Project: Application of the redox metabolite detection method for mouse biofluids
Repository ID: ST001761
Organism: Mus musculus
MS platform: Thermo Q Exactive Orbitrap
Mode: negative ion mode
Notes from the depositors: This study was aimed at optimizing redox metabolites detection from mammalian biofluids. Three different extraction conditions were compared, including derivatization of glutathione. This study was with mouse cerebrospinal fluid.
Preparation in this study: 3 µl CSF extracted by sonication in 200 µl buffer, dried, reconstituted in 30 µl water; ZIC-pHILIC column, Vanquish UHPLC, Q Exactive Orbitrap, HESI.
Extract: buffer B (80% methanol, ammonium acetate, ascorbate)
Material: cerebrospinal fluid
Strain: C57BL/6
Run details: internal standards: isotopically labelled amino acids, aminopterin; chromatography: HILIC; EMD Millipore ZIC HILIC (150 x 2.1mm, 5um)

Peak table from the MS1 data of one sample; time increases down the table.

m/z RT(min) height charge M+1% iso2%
97.030 19.07 1.8e4 - - -
353.877 19.07 1.8e4 - - -
335.882 19.07 1.7e4 - - -
145.087 19.07 1.7e4 - - -
328.879 19.10 9.1e4 - - -
352.894 19.10 2.6e4 - - -
312.902 19.10 2.5e4 - - -
441.845 19.10 2.4e4 - - -
322.893 19.10 2.1e4 - - -
522.805 19.10 1.9e4 - - -
458.859 19.10 1.8e4 - - -
426.857 19.10 1.8e4 - - -
109.029 19.10 1.6e4 - - -
291.895 19.13 1.0e5 - - -
266.929 19.13 9.1e4 - - -
394.851 19.13 6.7e4 - - -
416.842 19.13 5.0e4 - - -
350.870 19.13 4.0e4 - - -
488.829 19.13 3.1e4 - - -
388.865 19.13 2.9e4 - - -
406.881 19.13 2.9e4 - - -
418.867 19.13 2.8e4 - - -
240.950 19.13 2.7e4 - - -
428.856 19.13 2.5e4 - - -
302.896 19.13 2.2e4 - - -
472.852 19.13 2.2e4 - - -
239.140 19.13 1.9e4 - - -
558.801 19.13 1.9e4 - - -
628.773 19.13 1.9e4 - - -
341.869 19.13 1.9e4 - - -
528.821 19.13 1.8e4 - - -
644.770 19.13 1.7e4 - - -
284.268 19.13 1.7e4 - - -
434.843 19.15 5.7e4 1 23 -
500.815 19.15 4.5e4 - - -
338.885 19.15 3.1e4 - - -
391.867 19.15 3.0e4 - - -
444.848 19.15 2.7e4 - - -
472.833 19.15 2.6e4 - - -
371.871 19.15 2.4e4 - - -
448.837 19.15 2.4e4 - - -
456.834 19.15 2.4e4 - - -
153.092 19.15 2.3e4 - - -
139.077 19.15 2.1e4 - - -
368.872 19.15 2.1e4 - - -
191.020 19.15 2.0e4 - - -
462.849 19.15 1.9e4 - - -
594.794 19.15 1.9e4 - - -
318.889 19.15 1.7e4 - - -
461.841 19.15 1.7e4 - - -
152.989 19.15 1.6e4 - - -
417.855 19.18 6.6e4 - - -
450.842 19.18 5.0e4 - - -
375.870 19.18 3.3e4 - - -
424.853 19.18 2.9e4 - - -
358.881 19.18 1.9e4 - - -
166.066 19.18 1.7e4 - - -
306.922 19.20 6.9e4 - - -
372.894 19.20 5.9e4 - - -
350.892 19.20 3.6e4 - - -
495.835 19.20 2.1e4 - - -
344.878 19.20 1.1e5 - - -
364.874 19.20 1.0e5 - - -
397.860 19.20 9.3e4 - - -
311.891 19.20 6.9e4 - - -
556.807 19.20 4.7e4 - - -
384.876 19.20 3.4e4 - - -
409.867 19.20 3.1e4 - - -
470.838 19.20 2.8e4 - - -
408.858 19.20 2.8e4 - - -
134.047 19.20 2.7e4 - - -
606.779 19.20 2.6e4 - - -
351.890 19.20 2.2e4 - - -
477.835 19.20 2.2e4 - - -
280.207 19.20 1.9e4 - - -
567.802 19.20 1.8e4 - - -
601.800 19.20 1.8e4 - - -
242.221 19.20 1.8e4 - - -
584.823 19.22 2.0e4 - - -
621.797 19.22 2.0e4 - - -
524.830 19.22 1.7e4 - - -
336.889 19.23 4.2e4 - - -
576.803 19.23 3.6e4 - - -
568.815 19.23 3.2e4 - - -
515.831 19.23 3.2e4 - - -
550.812 19.23 2.6e4 - - -
355.873 19.23 2.6e4 - - -
423.871 19.23 2.4e4 - - -
580.813 19.23 2.4e4 - - -
370.889 19.23 2.3e4 - - -
924.679 19.23 2.3e4 - - -
221.182 19.23 2.3e4 - - -
373.885 19.23 2.1e4 - - -
692.766 19.23 2.1e4 - - -
434.856 19.23 1.7e4 - - -
522.825 19.23 1.7e4 - - -
523.820 19.25 4.9e4 - - -
412.886 19.25 4.0e4 - - -
503.824 19.25 3.3e4 - - -
333.899 19.25 4.9e4 - - -
800.733 19.25 3.4e4 - - -
662.772 19.25 3.2e4 - - -
93.019 19.25 3.2e4 - - -
303.903 19.25 3.0e4 - - -
654.786 19.25 2.7e4 - - -
629.787 19.28 4.4e4 - - -
356.885 19.28 3.6e4 - - -
821.721 19.28 3.0e4 - - -
199.098 19.28 2.8e4 - - -
927.684 19.28 2.7e4 - - -
403.875 19.28 2.5e4 - - -
211.134 19.28 2.1e4 - - -
346.915 19.28 2.1e4 - - -
389.871 19.28 2.1e4 - - -
456.857 19.28 2.1e4 - - -
914.697 19.28 1.9e4 - - -
153.031 19.28 1.8e4 - - -
842.723 19.28 1.8e4 - - -
598.810 19.30 2.4e4 - - -
693.765 19.30 1.7e4 - - -
682.771 19.30 3.8e4 - - -
578.815 19.30 3.5e4 - - -
715.755 19.30 3.4e4 - - -
419.867 19.30 2.8e4 - - -
86.025 19.30 2.7e4 - - -
113.036 19.30 2.3e4 - - -
746.749 19.30 2.3e4 - - -
538.820 19.30 2.1e4 - - -
165.997 19.30 2.0e4 - - -
548.815 19.30 2.0e4 - - -
896.708 19.30 2.0e4 - - -
580.313 19.30 1.9e4 - - -
280.207 19.30 1.7e4 - - -
644.787 19.30 1.7e4 - - -
620.786 19.32 1.8e4 - - -
105.019 19.33 1.3e5 - - -
735.753 19.33 3.4e4 - - -
631.798 19.33 3.3e4 - - -
852.718 19.33 2.7e4 - - -
518.850 19.33 2.6e4 - - -
694.769 19.33 2.5e4 - - -
757.761 19.33 2.4e4 - - -
223.134 19.33 2.3e4 - - -
439.863 19.35 6.4e4 - - -
136.040 19.35 6.4e4 - - -
878.713 19.35 5.9e4 - - -
505.834 19.35 3.7e4 - - -
298.047 19.35 3.5e4 - - -
874.050 19.35 3.5e4 - - -
125.061 19.35 2.4e4 - - -
167.038 19.35 2.4e4 - - -
780.745 19.35 2.2e4 - - -
123.009 19.35 2.1e4 - - -
681.437 19.35 1.8e4 - - -
792.746 19.38 5.0e4 - - -
909.370 19.38 3.2e4 - - -
906.697 19.38 3.0e4 - - -
790.076 19.38 2.8e4 - - -
492.845 19.38 2.6e4 - - -
183.103 19.38 2.5e4 - - -
673.770 19.38 2.1e4 - - -
251.165 19.38 1.7e4 - - -
651.794 19.40 3.7e4 - - -
684.781 19.40 3.5e4 - - -
825.397 19.40 3.5e4 - - -
843.727 19.40 3.0e4 - - -
803.074 19.40 2.7e4 - - -
96.009 19.40 2.6e4 - - -
130.051 19.40 2.6e4 - - -
640.782 19.40 2.2e4 - - -
108.045 19.40 2.2e4 - - -
280.942 19.40 2.0e4 - - -
611.801 19.40 1.8e4 - - -
105.056 19.40 1.8e4 - - -
375.869 19.40 1.7e4 - - -
348.888 19.42 5.8e4 - - -
579.811 19.43 1.3e5 - - -
96.977 19.43 6.8e4 - - -
951.694 19.43 3.4e4 - - -
154.087 19.43 3.2e4 - - -
966.352 19.43 2.8e4 - - -
159.103 19.43 2.5e4 - - -
84.991 19.43 2.0e4 - - -
267.233 19.43 1.9e4 - - -
894.703 19.45 5.9e4 - - -
895.707 19.45 5.7e4 - - -
767.752 19.45 5.1e4 - - -
560.818 19.45 3.8e4 - - -
93.019 19.45 3.7e4 - - -
79.864 19.45 1.9e4 - - -
297.153 19.45 1.9e4 - - -
109.029 19.45 1.8e4 - - -
312.172 19.45 1.7e4 - - -
686.781 19.47 4.4e4 - - -
825.231 19.48 5.7e4 - - -
194.082 19.48 3.1e4 - - -
664.783 19.48 2.7e4 - - -
400.841 19.48 1.9e4 - - -
652.791 19.50 1.2e5 - - -
864.723 19.50 8.8e4 - - -
686.280 19.50 6.9e4 - - -
133.066 19.50 2.3e4 - - -
684.111 19.50 2.2e4 - - -
335.398 19.50 2.2e4 - - -
118.009 19.50 2.1e4 - - -
149.061 19.50 2.0e4 - - -
917.704 19.50 2.0e4 - - -
105.056 19.50 1.8e4 - - -
335.900 19.53 8.6e4 - - -
314.900 19.53 6.2e4 - - -
560.317 19.53 5.4e4 - - -
896.041 19.53 4.4e4 - - -
93.019 19.53 4.1e4 - - -
221.182 19.53 3.2e4 - - -
732.429 19.53 3.1e4 - - -
123.009 19.53 1.8e4 - - -
697.108 19.53 1.8e4 - - -
351.890 19.53 1.7e4 - - -
249.171 19.53 1.7e4 - - -
614.803 19.55 3.1e4 - - -
453.850 19.55 1.2e5 - - -
666.282 19.55 7.6e4 - - -
739.262 19.55 7.1e4 - - -
898.710 19.55 3.7e4 - - -
754.755 19.55 3.7e4 - - -
82.975 19.55 3.1e4 - - -
154.960 19.55 1.9e4 - - -
970.688 19.58 7.7e4 - - -
134.047 19.58 3.7e4 - - -
228.920 19.58 3.5e4 - - -
208.954 19.58 3.4e4 - - -
442.865 19.58 3.0e4 - - -
91.639 19.58 2.9e4 - - -
356.885 19.58 2.4e4 - - -
228.922 19.58 2.4e4 - - -
872.716 19.58 2.3e4 - - -
166.051 19.58 1.7e4 - - -
171.960 19.60 7.1e4 - - -
860.386 19.60 6.5e4 - - -
134.986 19.60 6.2e4 - - -
277.925 19.60 6.1e4 - - -
293.920 19.60 5.4e4 - - -
343.897 19.60 3.3e4 - - -
154.947 19.60 3.0e4 - - -
237.932 19.60 2.9e4 - - -
270.942 19.60 2.7e4 - - -
179.056 19.60 2.7e4 - - -
91.638 19.60 2.2e4 - - -
167.038 19.60 2.1e4 - - -
376.907 19.60 1.9e4 - - -
103.413 19.60 1.7e4 - - -
80.012 19.63 1.3e5 - - -
272.922 19.63 1.1e5 - - -
758.759 19.63 8.3e4 - - -
845.729 19.63 5.3e4 - - -
484.850 19.63 5.2e4 - - -
402.873 19.63 5.2e4 - - -
825.397 19.63 4.7e4 - - -
480.853 19.63 4.5e4 - - -
253.927 19.63 4.2e4 - - -
93.019 19.63 3.8e4 - - -
826.734 19.63 3.6e4 - - -
100.989 19.63 3.2e4 - - -
359.892 19.63 3.1e4 - - -
188.948 19.63 2.4e4 - - -
389.878 19.63 2.4e4 - - -
449.861 19.63 2.2e4 - - -
199.134 19.63 2.1e4 - - -
269.928 19.63 2.0e4 - - -
108.046 19.63 1.9e4 - - -
468.855 19.63 1.9e4 - - -
233.191 19.63 1.8e4 - - -
348.388 19.65 1.2e5 - - -
767.418 19.65 1.2e5 - - -
732.095 19.65 1.1e5 - - -
792.245 19.65 7.1e4 - - -
368.884 19.65 7.0e4 - - -
200.957 19.65 7.0e4 - - -
613.300 19.65 6.7e4 - - -
931.195 19.65 6.1e4 - - -
878.214 19.65 5.9e4 - - -
790.077 19.65 4.1e4 - - -
944.694 19.65 2.7e4 - - -
822.725 19.65 2.5e4 - - -
296.919 19.65 2.1e4 - - -
295.405 19.65 2.1e4 - - -
966.016 19.68 8.9e4 - - -
825.063 19.68 6.3e4 - - -
803.074 19.68 6.2e4 - - -
190.944 19.68 5.3e4 - - -
944.361 19.68 5.1e4 - - -
190.955 19.68 4.5e4 - - -
82.975 19.68 2.7e4 - - -
719.098 19.68 2.7e4 - - -
930.028 19.68 2.0e4 - - -
159.103 19.68 1.9e4 - - -
125.036 19.68 1.7e4 - - -
401.370 19.70 1.3e5 - - -
99.009 19.70 1.0e5 - - -
944.027 19.70 1.0e5 - - -
100.002 19.70 7.8e4 - - -
633.296 19.70 6.6e4 2 65 -
666.783 19.70 5.4e4 - - -
102.990 19.70 5.0e4 - - -
874.050 19.70 4.4e4 - - -
754.422 19.70 4.3e4 - - -
204.971 19.70 4.3e4 - - -
202.953 19.70 4.2e4 - - -
860.721 19.70 3.9e4 - - -
966.351 19.70 3.5e4 - - -
126.020 19.70 2.5e4 - - -
186.972 19.70 2.1e4 - - -
189.943 19.73 8.7e4 - - -
295.907 19.73 7.9e4 - - -
739.762 19.73 3.7e4 - - -
684.111 19.73 3.4e4 - - -
142.982 19.73 3.3e4 - - -
979.681 19.73 2.5e4 - - -
335.398 19.73 1.7e4 - - -
653.795 19.73 1.7e4 - - -
719.266 19.75 7.6e4 2 94 -
873.717 19.75 6.9e4 - - -
772.750 19.75 5.9e4 - - -
101.989 19.75 5.5e4 - - -
336.901 19.75 5.3e4 - - -
141.982 19.75 4.1e4 - - -
909.038 19.75 3.7e4 - - -
296.908 19.75 3.6e4 - - -
508.836 19.75 3.1e4 - - -
984.179 19.75 2.7e4 2 69 -
221.182 19.75 2.7e4 - - -
114.020 19.75 2.5e4 - - -
166.066 19.75 2.3e4 - - -
131.071 19.75 2.2e4 - - -
165.997 19.75 2.2e4 - - -
648.120 19.75 2.2e4 - - -
687.283 19.75 1.9e4 - - -
983.677 19.78 1.1e5 1 17 -
979.347 19.78 6.6e4 - - -
187.955 19.78 4.7e4 - - -
683.778 19.78 3.5e4 - - -
100.989 19.78 3.4e4 - - -
256.927 19.78 3.3e4 - - -
228.944 19.78 3.2e4 - - -
158.989 19.78 2.8e4 - - -
399.884 19.78 2.6e4 - - -
389.877 19.78 2.2e4 - - -
140.966 19.78 2.1e4 - - -
187.061 19.78 2.0e4 - - -
246.942 19.80 8.8e4 - - -
368.384 19.80 9.9e4 - - -
683.443 19.80 9.2e4 - - -
772.250 19.80 6.9e4 - - -
526.828 19.80 6.9e4 - - -
696.774 19.80 6.4e4 - - -
838.396 19.80 5.8e4 - - -
931.027 19.80 4.9e4 - - -
789.742 19.80 4.8e4 - - -
134.973 19.80 4.0e4 - - -
800.733 19.80 3.6e4 - - -
314.918 19.80 2.5e4 - - -
151.076 19.80 2.0e4 - - -
845.229 19.83 7.4e4 - - -
931.697 19.83 7.3e4 1 26 -
898.210 19.83 6.2e4 - - -
547.828 19.83 3.9e4 - - -
153.031 19.83 2.3e4 - - -
598.810 19.83 2.3e4 - - -
746.748 19.83 1.9e4 - - -
825.732 19.85 9.9e4 - - -
754.422 19.85 4.1e4 - - -
951.694 19.85 3.7e4 - - -
93.019 19.85 3.3e4 - - -
117.056 19.85 2.9e4 - - -
153.092 19.85 2.2e4 - - -
717.767 19.85 2.2e4 - - -
859.386 19.85 2.1e4 - - -
211.134 19.85 1.9e4 - - -
788.738 19.88 4.1e4 - - -
240.950 19.88 3.4e4 - - -
182.010 19.88 3.4e4 - - -
825.397 19.88 2.9e4 - - -
631.798 19.88 2.1e4 - - -
145.984 19.88 1.8e4 - - -
224.083 19.90 3.5e4 - - -
682.771 19.90 3.2e4 - - -
333.899 19.90 3.2e4 - - -
905.696 19.90 2.1e4 - - -
928.688 19.93 2.7e4 - - -
221.182 19.93 2.1e4 - - -
548.816 19.93 2.1e4 - - -
454.352 19.93 1.9e4 - - -
242.221 19.93 1.7e4 - - -
125.024 19.93 1.7e4 - - -
601.800 19.93 1.7e4 - - -
568.814 19.93 1.7e4 - - -
386.881 19.95 6.5e4 - - -
556.807 19.95 4.3e4 - - -
841.720 19.95 4.3e4 - - -
609.790 19.95 4.0e4 - - -
